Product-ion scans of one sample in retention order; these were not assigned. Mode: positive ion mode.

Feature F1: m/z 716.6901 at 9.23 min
m/z (Th)	relative abundance
59.0624	14
609.2587	2
698.6710	1
716.6921	100

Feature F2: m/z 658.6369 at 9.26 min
m/z (Th)	relative abundance
360.3509	13
640.6263	100
658.6428	40

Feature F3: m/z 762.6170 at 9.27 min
m/z (Th)	relative abundance
184.0732	3
261.2213	3
263.2358	4
439.3808	2
463.3765	58
465.3930	100
467.4065	26
489.3905	24
491.4083	31
493.4239	4
517.4235	27
519.4391	12
545.4540	35
547.4729	12
573.4856	34
575.4994	23
601.5195	60
680.6165	23
727.6284	6
745.6307	26

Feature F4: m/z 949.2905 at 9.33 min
m/z (Th)	relative abundance
59.0628	3
867.6947	1
889.4974	1
889.5712	1
889.6103	1
889.6758	1
932.7483	1
932.8030	1
946.2573	1
949.2866	100

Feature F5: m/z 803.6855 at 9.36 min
m/z (Th)	relative abundance
59.0625	5
413.2656	100
743.4495	3
743.6299	2
785.7473	9
803.6849	97

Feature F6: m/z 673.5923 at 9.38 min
m/z (Th)	relative abundance
147.1159	3
149.1299	2
161.1299	3
175.1484	2
215.1860	2
229.1959	2
273.2592	2
287.2690	2
305.2437	6
367.3378	14
369.3510	76
673.5891	100

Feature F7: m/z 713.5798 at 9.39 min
m/z (Th)	relative abundance
183.1733	2
345.2402	4
439.3780	28
440.3805	47
467.4088	32
468.4130	55
495.4404	39
496.4440	100
523.4736	5
524.4744	14

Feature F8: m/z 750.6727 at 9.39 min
m/z (Th)	relative abundance
88.1128	14
263.2332	1
451.3739	3
453.3934	8
463.3839	1
465.3908	1
467.4071	1
477.3904	5
479.4141	1
491.4058	4
493.4252	1
505.4241	1
533.4440	1
535.4688	1
547.4686	1
549.4849	1
561.4820	3
575.5040	5
589.5161	1
732.7189	1
748.2796	1
750.6698	100

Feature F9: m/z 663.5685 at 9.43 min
m/z (Th)	relative abundance
147.1176	3
161.1335	3
179.1416	3
243.2120	2
257.2250	2
259.2439	2
277.2141	12
295.2260	36
369.3518	100
383.1400	3
439.2053	6
495.2673	20
551.3271	18
607.3921	21
663.5651	68

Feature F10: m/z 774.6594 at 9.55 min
m/z (Th)	relative abundance
161.1325	2
313.2788	1
501.3925	28
551.4991	50
739.7205	1
769.6246	6
774.6592	100

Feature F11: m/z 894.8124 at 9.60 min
m/z (Th)	relative abundance
261.2193	4
337.2698	3
575.4995	8
577.5206	69
579.5359	10
595.4718	15
596.4700	48
597.4813	72
598.4913	82
599.4940	92
601.5149	4
603.5346	30
605.5481	4
621.5317	5
859.7021	7
859.7641	17
877.7139	100

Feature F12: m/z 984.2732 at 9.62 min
m/z (Th)	relative abundance
221.0828	2
281.0476	1
281.0559	2
282.0443	2
283.0480	3
343.0265	2
355.0656	2
356.0764	3
358.0652	2
430.1022	3
431.0823	3
431.0962	2
504.1090	1
505.1101	4
505.1198	2
507.1041	1
507.1136	2
823.6818	2
898.6815	1
899.7206	3
967.2807	2
984.2766	100

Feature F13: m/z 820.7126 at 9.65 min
m/z (Th)	relative abundance
516.7203	2
520.4440	3
521.4465	6
522.4440	7
523.4490	3
524.4590	2
548.4603	1
549.4751	2
577.4998	2
600.5163	2
601.4966	2
602.5178	4
603.5261	4
743.6135	3
785.6535	2
785.6869	2
802.7585	1
803.6925	10
803.7400	3
803.7884	2
818.0872	2
820.7151	100

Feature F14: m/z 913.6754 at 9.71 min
m/z (Th)	relative abundance
88.1123	6
599.5007	5
600.5089	12
601.5180	48
602.5219	100
614.4872	4
616.5014	3
896.7375	33

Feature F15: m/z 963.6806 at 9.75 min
m/z (Th)	relative abundance
88.1127	2
574.4949	1
651.5308	2
652.5388	5
685.4336	3
685.4575	1
685.5350	1
685.5609	1
847.6861	2
903.6434	1
903.7292	1
928.7964	1
946.7589	3
963.6896	100

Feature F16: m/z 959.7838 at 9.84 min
m/z (Th)	relative abundance
59.0633	3
597.5009	1
797.6755	1
798.6573	1
874.7015	5
899.6951	11
900.6702	1
901.7167	4
901.7551	1
959.7877	100

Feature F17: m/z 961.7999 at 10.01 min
m/z (Th)	relative abundance
59.0621	5
876.7133	11
901.7294	10
903.7343	7
926.8009	1
944.8115	1
961.7968	100

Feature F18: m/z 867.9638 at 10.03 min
m/z (Th)	relative abundance
88.1126	51
89.1155	17
521.4531	30
523.4787	36
551.5167	22
563.7951	49
564.8165	63
578.5068	41
578.5212	18
579.5260	50
580.5170	63
580.5422	15
607.5449	10
608.5594	26
611.8630	10
611.8934	23
613.8686	10
613.8966	10
799.6753	100
832.7408	15
850.7651	17
853.7228	11

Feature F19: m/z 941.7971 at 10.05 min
m/z (Th)	relative abundance
88.1128	100
89.0712	4
89.1162	10
577.5018	4
603.5301	5
604.5375	7
626.5274	7
629.5261	4
629.5546	6
630.5446	11
630.5731	5
637.4773	9
639.4896	6
661.4294	6
924.7748	14
938.7918	7

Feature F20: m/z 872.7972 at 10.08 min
m/z (Th)	relative abundance
549.4853	22
550.4913	54
551.4947	52
572.4736	12
573.4849	49
574.4899	22
575.5012	100
576.5063	36
577.5115	46
578.5212	14
579.5249	14
597.4896	7
598.4906	34
599.4976	73
600.5065	13
601.5163	47
603.5259	10
626.5245	5
627.5215	9
837.7282	10
855.7365	85
869.9810	5

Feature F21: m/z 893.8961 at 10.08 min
m/z (Th)	relative abundance
88.1120	100
89.1162	34
549.4807	32
575.4965	16
576.5115	32
577.5266	35
578.5091	30
579.5319	36
580.5415	23
594.5080	23
605.5402	29
606.5425	44
607.5581	17
620.5425	18
822.7668	18
825.6951	83
828.6465	45
858.7094	29
876.7106	22
876.7473	32
876.7983	26
877.7059	21

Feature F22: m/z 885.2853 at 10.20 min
m/z (Th)	relative abundance
264.2674	27
563.5031	63
564.5059	37
576.5071	7
580.8262	35
581.8343	18
585.4850	12
586.5902	24
589.5190	11
590.5210	7
598.4837	7
599.5039	9
611.5017	11
612.5053	11
612.8821	19
613.8936	11
625.5195	8
866.8290	97
867.7462	13
867.8361	63
868.7364	19
885.2916	100

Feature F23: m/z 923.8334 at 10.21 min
m/z (Th)	relative abundance
287.2364	8
313.2601	10
337.2728	8
339.2897	12
575.5038	50
576.5072	81
577.5197	37
578.5228	58
601.5193	57
602.5222	100
603.5351	30
604.5383	54
622.4910	11
623.5041	27
624.5074	58
625.5192	23
626.5226	48
628.5385	8
649.5200	18
650.5228	44
888.7487	10
906.7628	95

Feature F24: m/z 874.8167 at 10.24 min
m/z (Th)	relative abundance
261.2208	6
262.2252	5
263.2340	4
313.2727	5
314.2770	4
340.2921	4
551.4932	5
573.4877	14
574.4930	39
575.4995	76
576.5074	73
577.5127	100
578.5226	53
579.5256	57
599.5026	21
600.5082	67
601.5118	97
602.5220	14
603.5273	19
839.7416	13
857.7529	80
871.9893	5

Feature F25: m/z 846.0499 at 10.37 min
m/z (Th)	relative abundance
184.0680	15
313.2693	13
546.4890	26
547.4911	61
549.4961	100
573.4858	18
588.6204	27
603.5098	9
828.8015	32

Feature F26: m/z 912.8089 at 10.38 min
m/z (Th)	relative abundance
264.2681	3
563.4978	3
589.5165	5
591.5356	6
599.5076	4
601.5193	2
607.8582	4
608.8602	22
609.8677	24
610.8713	20
611.8786	13
612.6115	4
612.8813	8
613.5175	7
613.8903	4
615.5302	10
617.5452	2
625.5190	5
639.5325	4
894.8636	27
895.7707	11
912.8022	100

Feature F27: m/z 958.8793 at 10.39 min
m/z (Th)	relative abundance
60.0828	1
102.1278	29
958.8767	100

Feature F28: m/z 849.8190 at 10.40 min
m/z (Th)	relative abundance
313.2741	2
548.4744	4
549.4869	17
550.4908	29
551.5028	29
552.5059	54
575.5027	47
576.5059	100
577.5175	11
578.5211	23
603.5335	3
604.5383	8
832.7422	5

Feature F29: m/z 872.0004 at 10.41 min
m/z (Th)	relative abundance
265.2735	15
550.4907	22
572.5556	17
573.4620	20
573.4946	75
574.4683	28
574.4987	42
575.4957	76
575.5421	25
576.5142	68
577.5208	62
598.4548	12
598.4875	63
599.4984	61
600.4878	9
600.5165	23
601.5181	32
617.5296	18
854.7229	55
854.7642	21
854.8313	21
855.7454	100

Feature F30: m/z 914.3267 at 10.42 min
m/z (Th)	relative abundance
608.8589	4
609.8667	35
610.8723	41
611.8788	31
612.8831	18
613.8909	8
614.8948	1
895.8592	3
896.8628	1
914.3273	100

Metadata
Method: reversed-phase LC-MS QTOF positive mode
Run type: pooled QC
Title: Metabolomics Workbench ST000744 - GNPS - Metabolomics of intensive weight management clinic (IWMC) weight loss
Tags: Metabolomics Workbench, ST000744, MS analysis
